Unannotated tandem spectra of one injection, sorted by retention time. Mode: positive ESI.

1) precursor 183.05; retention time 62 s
strong: 115.91 133.91
medium: 77.83 88.91 97.94 118.88 122.91 124.91 136.87 144.99

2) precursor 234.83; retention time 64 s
strong: 113.91 117.51 144.82 150.88 180.82 198.82 216.83 219.82 234.83
medium: 178.85

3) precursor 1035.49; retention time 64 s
strong: 114.98 943.49
medium: 352.72 364.48 430.88 584.70 765.29 936.17 943.62 944.50

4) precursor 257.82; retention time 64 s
strong: 164.98 234.83
medium: 140.85 164.89 181.32 186.96 196.85 198.81 200.83 236.72

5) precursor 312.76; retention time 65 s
strong: 294.76
medium: 132.97 148.98 182.86 216.83 244.93 276.75 278.76 286.75 295.76

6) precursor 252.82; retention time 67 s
strong: 198.82 216.82 234.83
medium: 112.55 136.85 161.00 184.68 184.86 235.82 236.82

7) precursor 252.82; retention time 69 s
strong: 198.83 216.82 234.83
medium: 53.12 191.72 201.84 218.84 234.88 236.82 252.82

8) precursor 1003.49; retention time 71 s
strong: 943.50 944.50
medium: 647.47 710.23 839.19 845.20 877.77 940.51 942.35 943.62

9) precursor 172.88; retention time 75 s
strong: 134.87 156.88
medium: 106.91 117.87 128.91 133.91 134.92 138.88 142.91 149.41

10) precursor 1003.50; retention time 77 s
strong: 943.49
medium: 741.24 794.24 822.96 823.21 877.32 943.64 944.51 948.51
weak: 873.14

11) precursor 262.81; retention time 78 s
strong: 134.88 212.04 234.83 244.80
medium: 143.92 163.88 174.88 183.04 198.86 216.83

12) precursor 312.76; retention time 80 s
strong: 258.76
medium: 121.09 182.93 210.35 260.77 269.78 278.76 280.76 294.76 299.84

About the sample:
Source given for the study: Bryozoans and Tunicates
Acquired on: maXis
Study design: Benthic interaction samples (mostly bryozoans and tunicates) were collected from ARMS plates in Moorea.
Preparation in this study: Extracted with ethyl acetate and methanol; UPLC-MS/MS on a Bruker maXis qTOF.
This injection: setting: ARMS plates, Moorea, Pacific Ocean; extract: ethyl acetate and methanol; method: UPLC-MS/MS qTOF maXis
Study: Moorea Interactions 2014 UPLC-MS/MS qTOF Maxis
